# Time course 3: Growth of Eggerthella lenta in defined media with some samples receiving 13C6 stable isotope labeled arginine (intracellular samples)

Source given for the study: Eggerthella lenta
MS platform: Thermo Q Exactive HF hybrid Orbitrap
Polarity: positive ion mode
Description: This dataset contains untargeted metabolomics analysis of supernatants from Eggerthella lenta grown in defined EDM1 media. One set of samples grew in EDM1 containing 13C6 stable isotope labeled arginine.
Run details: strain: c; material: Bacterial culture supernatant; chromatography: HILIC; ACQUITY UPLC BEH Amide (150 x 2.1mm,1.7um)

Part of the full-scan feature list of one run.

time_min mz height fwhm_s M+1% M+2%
6.56 261.1441 3.6e4 10 - -
6.56 159.0266 3.6e4 8 - -
6.57 70.0653 4.3e5 4 - -
6.57 90.0551 3.9e5 110 - -
6.57 214.0332 3.3e5 12 11 -
6.57 150.0585 1.1e5 16 - -
6.57 214.2113 4.7e4 17 - -
6.57 132.1045 4.5e4 13 - -
6.57 273.2536 4.1e4 19 - -
6.57 186.1962 3.8e4 56 - -
6.59 198.1769 2.0e5 23 - -
6.59 88.0951 1.7e5 6 - -
6.59 196.1203 6.6e4 16 - -
6.59 118.0703 4.4e4 5 - -
6.60 60.0446 2.6e5 4 - -
6.60 157.1086 2.3e5 3 - -
6.60 214.9774 9.0e4 9 - -
6.60 184.9333 6.9e4 3 - -
6.60 197.1683 6.7e4 13 - -
6.60 198.1959 6.1e4 7 - -
6.60 262.1113 5.7e4 3 - -
6.60 196.9101 5.0e4 10 - -
6.60 166.1075 4.7e4 5 - -
6.60 116.1071 1.8e5 15 - -
6.60 709.0742 5.5e4 4 - -
6.60 717.0623 5.3e4 5 - -
6.60 159.0266 4.1e4 14 - -
6.62 713.0677 1.2e5 5 - -
6.62 74.1081 8.3e4 15 - -
6.63 715.0647 1.1e5 5 - -
6.64 360.2017 1.4e5 4 - -
6.64 711.0718 9.8e4 5 - -
6.64 226.2040 6.8e4 3 - -
6.65 88.0951 1.7e5 6 - -
6.65 215.1044 9.5e4 8 - -
6.65 60.0576 5.5e4 15 - -
6.65 214.2037 5.0e4 13 - -
6.65 239.1497 3.9e4 4 - -
6.66 84.9113 1.5e5 2 - -
6.67 196.1498 4.1e4 12 - -
6.68 214.1459 2.7e5 13 - -
6.68 86.9087 7.5e4 5 - -
6.68 196.2207 5.5e4 27 - -
6.69 84.9113 2.0e5 3 - -
6.69 210.1124 1.5e5 3 - -
6.69 232.1136 5.3e4 6 - -
6.69 198.1733 3.6e4 6 - -
6.70 198.1957 5.2e4 7 - -
6.71 191.0847 4.0e4 3 - -
6.72 316.1756 1.3e5 3 - -
6.72 229.9066 4.4e4 11 - -
6.74 145.1085 1.9e5 3 - -
6.74 158.0232 1.0e5 4 - -
6.74 196.1554 7.5e4 4 - -
6.74 64.0159 3.7e4 5 - -
6.75 70.0652 5.9e5 4 - -
6.75 101.1074 4.9e5 24 - -
6.75 214.0326 3.0e5 13 11 -
6.75 146.9805 2.5e5 8 - -
6.75 172.9566 2.5e5 4 - -
6.75 85.0761 2.1e5 26 - -
6.75 75.0936 1.1e5 66 - -
6.75 184.9854 1.0e5 9 - -
6.75 308.8583 5.5e4 3 - -
6.75 143.9592 4.3e4 9 - -
6.75 158.0193 4.0e4 12 - -
6.75 76.1031 3.6e4 9 - -
6.76 150.0584 1.2e5 12 - -
6.76 213.2123 1.2e5 13 - -
6.76 197.1676 7.0e4 10 - -
6.76 133.9269 4.0e4 5 - -
6.77 196.1196 5.3e4 27 - -
6.78 74.0933 1.5e5 17 - -
6.78 159.0917 9.7e4 2 - -
6.78 146.0601 7.6e4 4 - -
6.78 130.0653 5.3e4 2 - -
6.79 112.8958 3.3e5 2 - -
6.79 265.1117 1.6e5 3 - -
6.79 196.1799 1.5e5 6 - -
6.79 74.0923 7.8e4 8 - -
6.79 171.1128 7.3e4 6 - -
6.79 198.1961 5.1e4 5 - -
6.79 132.0810 4.5e4 3 - -
6.79 144.0810 3.8e4 6 - -
6.79 144.1133 3.7e4 18 - -
6.80 281.0092 2.6e5 2 - -
6.80 74.1080 9.6e4 7 - -
6.80 114.8929 6.3e4 2 - -
6.80 214.9774 6.1e4 6 - -
6.80 266.1519 6.0e4 16 - -
6.80 268.8548 3.6e4 8 - -
6.81 70.0653 5.2e5 4 - -
6.81 131.0493 2.0e5 3 - -
6.81 107.0493 1.4e5 3 - -
6.81 167.0833 1.1e5 3 - -
6.81 74.0854 6.1e4 3 - -
6.82 149.0599 1.9e5 3 - -
6.82 325.9597 1.6e5 3 - -
6.82 409.9210 1.4e5 3 - -
6.82 203.2236 1.2e5 9 - -
6.82 91.0543 9.8e4 4 - -
6.82 217.0979 4.3e4 3 - -
6.82 93.0700 3.8e4 3 - -
6.84 380.2183 1.3e5 4 23 -
6.84 156.0424 5.7e4 7 - -
6.84 214.0484 3.9e4 6 - -
6.85 72.0809 6.1e5 5 - -
6.85 234.1258 5.2e5 7 13 10
6.85 208.8844 3.2e5 5 - -
6.85 458.7705 2.7e5 8 - -
6.85 374.8089 1.7e5 9 - -
6.85 460.7688 1.2e5 8 - -
6.85 79.9898 1.2e5 7 - -
6.85 247.0580 7.6e4 4 - -
6.85 794.6155 5.9e4 6 52 -
6.85 211.0843 3.9e4 6 - -
6.86 236.1410 1.4e5 7 - -
6.86 626.6937 1.1e5 6 - -
6.86 201.0887 8.9e4 7 - -
6.86 126.9209 6.5e4 4 - -
6.86 63.0104 5.6e4 7 - -
6.86 712.6525 4.5e4 6 - -
6.86 294.8435 4.3e4 5 - -
6.86 63.0114 4.3e4 7 - -
6.87 142.0039 1.2e5 5 - -
6.87 217.0978 3.6e4 3 - -
6.88 628.6916 6.7e4 6 - -
6.88 197.0687 4.8e4 7 - -
6.88 880.5742 4.2e4 4 - -
6.89 115.0867 5.7e5 99 - -
6.89 542.7321 2.0e5 8 - -
6.89 544.7303 1.1e5 7 - -
6.89 710.6548 7.4e4 6 - -
6.89 376.8071 6.1e4 9 - -
6.89 196.2205 4.2e4 29 - -
6.89 546.7280 3.7e4 5 - -
6.90 231.1028 4.3e4 5 - -
6.91 111.0918 3.9e5 86 - -
6.91 196.1805 1.3e5 12 - -
6.91 215.1051 7.5e4 8 - -
6.91 217.0976 4.7e4 5 - -
6.91 352.8166 4.7e4 3 - -
6.91 200.0740 3.7e4 5 - -
6.93 214.0671 1.7e5 17 - -
6.93 291.9754 1.3e5 3 - -
6.93 282.8162 6.2e4 6 - -
6.93 375.9369 5.9e4 2 - -
6.93 543.8596 4.8e4 2 - -
6.93 627.8209 4.1e4 2 - -
6.94 345.1847 2.4e5 4 - -
6.94 280.8187 1.1e5 6 - -
6.94 114.8929 8.6e4 11 - -
6.94 437.9059 5.4e4 6 - -
6.94 173.1284 5.2e4 4 - -
6.94 75.0318 4.0e4 3 - -
6.94 214.0404 3.9e4 10 - -
6.94 69.0700 3.6e4 6 - -
6.96 88.0758 4.0e5 5 - -
6.96 132.5295 9.2e4 3 - -
6.96 131.6762 8.6e4 4 - -
6.96 232.0273 8.6e4 4 - -
6.96 439.0337 6.7e4 4 - -
6.96 78.0422 4.2e4 7 - -
6.97 112.8958 2.6e5 10 - -
6.97 214.9722 1.1e5 4 - -
6.98 214.1477 2.6e5 12 - -
6.98 214.0294 2.1e5 3 - -
6.98 269.9831 1.4e5 8 - -
6.98 86.0986 1.4e5 6 - -
6.98 176.0918 4.9e4 4 - -
6.98 353.9444 4.8e4 9 - -
6.98 274.8739 4.5e4 6 - -
6.98 212.8528 4.4e4 10 - -
6.98 223.8764 3.7e4 5 - -
7.00 352.8166 4.9e4 7 - -
7.02 198.1769 1.5e5 19 - -
7.02 203.2238 5.5e4 8 - -
7.02 197.1681 5.0e4 24 - -
7.03 120.1035 2.7e5 27 - -
7.03 198.1814 1.0e5 4 - -
7.03 268.8547 8.8e4 7 - -
7.03 216.0810 7.8e4 4 - -
7.03 174.8959 5.9e4 9 - -
7.03 140.9960 5.6e4 14 - -
7.03 231.1030 5.6e4 39 - -
7.03 227.2121 4.5e4 3 - -
7.04 73.0762 2.6e5 5 - -
7.04 139.9150 7.4e4 11 - -
7.06 77.0389 5.2e5 11 - -
7.06 90.0551 2.8e5 13 6 -
7.06 214.0333 2.4e5 5 13 -
7.06 100.1122 2.1e5 50 9 13
7.06 113.1074 2.0e5 91 - -
7.06 214.1119 1.6e5 5 - -
7.06 214.1433 1.3e5 4 - -
7.06 127.0868 8.1e4 22 - -
7.06 60.0559 8.1e4 40 - -
7.06 214.0571 6.8e4 5 - -
7.06 217.0980 5.8e4 18 - -
7.06 226.1922 5.4e4 8 - -
7.06 60.0576 4.1e4 11 - -
7.07 73.0761 2.5e5 4 - -
7.07 196.1804 1.3e5 24 - -
7.07 182.1654 1.1e5 33 - -
7.07 117.1387 1.0e5 28 - -
7.07 231.1299 4.8e4 6 - -
7.07 180.9898 3.7e4 25 - -
7.09 70.0653 5.5e5 14 7 -
7.09 85.0761 1.8e5 9 - -
7.09 196.1782 1.0e5 4 - -
7.09 214.1232 6.5e4 6 - -
7.09 214.0295 1.9e5 8 - -
7.09 196.1834 3.8e4 4 - -
7.11 101.1074 3.7e5 4 - -
7.11 214.0446 4.4e4 8 - -
7.12 214.1464 2.2e5 7 - -
7.12 132.0959 1.3e5 4 - -
7.12 214.0604 7.4e4 9 - -
7.12 132.1293 5.9e4 2 - -
7.12 214.9776 5.2e4 7 - -
7.12 213.2072 5.2e4 8 - -
7.12 214.0493 4.2e4 4 - -
7.12 263.0246 3.9e4 5 - -
7.12 207.1417 3.7e4 7 - -
7.12 200.1643 3.7e4 30 - -
7.13 232.0271 3.0e5 5 - -
7.13 106.0864 2.9e5 22 - -
7.13 69.0700 2.2e5 4 - -
7.13 214.0353 1.8e5 5 - -
7.13 132.1079 1.7e5 4 - -
7.13 269.9830 1.3e5 5 - -
7.13 254.0085 1.1e5 4 - -
7.13 134.1062 9.5e4 3 - -
7.13 132.0754 8.2e4 3 - -
7.13 345.1848 7.1e4 3 - -
7.13 214.0569 5.8e4 4 - -
7.13 142.0977 5.4e4 30 - -
7.13 283.9986 5.0e4 4 - -
7.13 273.0536 4.9e4 5 - -
7.13 132.1113 4.6e4 5 - -
7.13 277.0250 4.1e4 5 - -
7.13 212.2119 3.7e4 24 - -
7.15 221.0929 5.1e4 3 - -
7.16 214.1500 1.7e5 17 - -
7.16 214.9723 1.1e5 13 - -
7.16 89.1074 6.2e4 20 - -
7.16 196.1549 6.1e4 13 - -
7.17 62.0602 1.0e5 2 - -
7.17 132.1090 9.5e4 6 - -
7.17 215.1040 8.9e4 11 - -
7.17 231.1297 5.8e4 6 - -
7.17 86.1003 4.1e4 4 - -
7.18 159.9695 1.0e5 35 - -
7.19 62.0603 1.6e5 3 - -
7.20 101.1075 3.7e5 10 - -
7.20 73.0762 2.2e5 7 - -
7.20 97.9689 9.9e4 21 - -
7.20 60.0640 8.5e4 17 - -
7.20 139.0504 5.1e4 28 - -
7.21 136.0620 1.4e5 59 - -
7.21 213.2126 1.0e5 7 - -
7.21 172.9567 7.8e4 17 - -
7.21 113.9639 7.0e4 35 - -
7.21 74.0844 6.8e4 11 - -
7.21 200.0743 4.4e4 12 - -
7.21 199.9755 3.7e4 9 - -
7.22 214.0706 2.1e5 5 - -
7.22 214.1119 1.2e5 6 - -
7.22 287.8890 5.2e4 10 - -
7.22 183.9890 3.6e4 20 - -
7.23 214.1260 5.5e4 14 - -
7.23 214.0497 4.2e4 7 - -
7.23 236.9388 4.0e4 12 - -
7.25 214.0291 1.4e5 8 - -
7.25 257.1615 1.3e5 3 - -
7.25 158.0238 8.6e4 5 - -
7.25 197.1679 5.0e4 11 - -
7.25 186.9813 3.9e4 37 - -
7.25 138.1027 3.7e4 3 - -
7.28 131.9299 4.2e4 18 - -
7.29 144.9824 5.8e5 11 - -
7.29 70.0653 4.6e5 9 - -
7.29 102.1279 2.6e5 15 - -
7.29 198.1769 1.3e5 6 - -
7.29 184.9855 8.9e4 27 - -
7.29 117.1388 7.2e4 41 - -
7.29 187.0581 6.3e4 3 - -
7.29 223.9883 4.3e4 22 - -
7.29 139.9881 4.2e4 21 - -
7.29 139.9634 3.7e4 35 - -
7.29 78.0423 3.6e4 5 - -
7.30 109.0762 6.3e4 34 - -
7.30 214.1189 5.5e4 5 - -
7.30 140.9959 4.3e4 32 - -
7.32 153.1025 1.4e5 9 - -
7.33 90.0551 2.1e5 4 - -
7.33 158.0239 5.6e4 11 - -
7.34 245.0047 1.1e5 4 - -
7.34 353.0289 8.2e4 3 - -
7.34 248.9752 6.5e4 3 - -
7.34 151.0581 4.8e4 3 - -
7.34 251.9842 3.7e4 3 - -
7.36 271.9656 1.5e5 4 - -
7.36 122.0813 1.5e5 4 - -
7.36 85.0761 1.4e5 19 - -
7.36 194.0225 1.4e5 4 - -
7.36 74.0602 1.1e5 15 - -
7.36 249.9831 1.1e5 4 - -
7.36 102.0551 9.9e4 4 - -
7.36 138.0553 6.3e4 3 - -
7.36 239.9542 6.1e4 3 - -
7.36 375.0107 5.1e4 3 - -
7.36 197.1684 5.0e4 14 - -
7.37 123.0555 4.5e5 4 - -
7.37 231.1303 4.7e4 21 - -
7.38 74.0853 4.2e4 7 - -
7.40 198.1815 7.0e4 5 - -
7.41 70.0653 4.2e5 5 - -
7.41 60.0446 1.6e5 8 - -
7.41 198.1769 1.2e5 23 - -
7.41 215.0807 4.8e4 3 - -
7.41 214.0499 3.8e4 9 - -
7.42 75.0999 6.2e5 4 - -
7.42 73.0762 1.8e5 6 - -
7.42 86.0602 1.7e5 6 - -
7.42 103.0867 9.3e4 4 - -
7.42 214.0568 4.6e4 8 - -
7.45 214.0292 1.4e5 7 - -
7.45 196.1615 1.0e5 7 - -
7.45 103.9557 5.6e4 13 - -
7.47 216.0810 7.3e4 5 - -
7.49 209.9459 5.5e4 12 - -
7.49 122.0635 4.9e4 3 - -
7.49 121.9663 4.7e4 13 - -
7.49 132.1045 3.6e4 7 - -
7.50 77.0389 4.5e5 6 8 -
7.50 194.1180 3.3e5 33 15 -
7.50 214.0327 2.0e5 5 - -
7.50 106.0864 1.7e5 5 - -
7.50 214.1500 1.6e5 3 - -
7.50 215.1045 7.7e4 5 - -
7.50 89.0710 3.9e4 17 - -
7.55 84.0809 1.4e5 19 - -
7.55 83.0604 1.0e5 7 - -
7.55 142.9482 7.5e4 18 - -
7.55 168.9198 3.6e4 13 - -
7.56 70.0654 3.5e5 5 - -
7.56 213.2075 6.4e4 17 - -
7.56 214.9774 5.9e4 17 - -
7.56 196.1552 5.3e4 5 - -
7.56 80.9479 3.7e4 13 - -
7.58 75.0999 4.7e5 3 - -
7.58 64.0160 1.3e5 13 - -
7.59 196.1616 1.2e5 10 - -
7.59 98.0601 9.7e4 3 - -
7.59 107.9669 5.1e4 14 - -
7.60 243.9426 3.8e4 6 - -
7.61 214.1437 1.3e5 10 - -
7.61 117.0678 9.4e4 2 - -
7.63 154.0952 3.7e5 4 - -
7.63 226.0455 2.0e5 6 - -
7.65 182.0815 5.0e5 6 8 -
7.65 118.0889 1.4e5 3 - -
7.65 362.0203 9.4e4 5 - -
7.65 165.0549 7.8e4 6 - -
7.65 294.0328 4.1e4 5 - -
7.65 430.0080 4.0e4 4 - -
7.66 73.0762 2.2e5 11 - -
7.67 64.0160 3.9e5 7 - -
7.67 702.8639 4.8e4 4 - -
7.67 128.0819 4.7e4 9 - -
7.68 158.9643 5.9e5 6 - -
7.68 362.9266 4.2e5 6 - -
7.68 430.9143 3.0e5 6 - -
7.68 294.9392 2.6e5 6 - -
7.68 498.9018 1.7e5 6 - -
7.68 218.1517 1.3e5 7 - -
7.68 566.8892 1.1e5 4 - -
7.68 231.0911 9.3e4 7 - -
7.68 634.8766 6.1e4 4 - -
7.68 220.1675 5.7e4 6 - -
7.68 140.0684 4.9e4 9 - -
7.68 170.1176 4.4e4 27 - -
7.68 139.0502 3.9e4 14 - -
7.69 165.1315 2.4e5 7 11 14
7.69 240.0956 1.8e5 5 - -
7.69 214.1501 1.7e5 7 - -
7.69 136.0759 1.7e5 42 - -
7.69 218.1137 1.4e5 7 - -
7.69 363.9969 1.3e5 6 - -
7.69 234.0346 1.2e5 5 - -
7.69 211.0695 9.9e4 5 - -
7.69 201.0875 9.3e4 7 - -
7.69 230.0376 8.7e4 4 - -
7.69 501.9876 7.3e4 5 - -
7.69 233.1232 7.2e4 14 - -
7.69 77.0374 6.2e4 16 - -
7.69 569.9753 6.2e4 4 - -
7.69 121.0649 6.1e4 19 - -
7.69 197.1674 4.9e4 19 - -
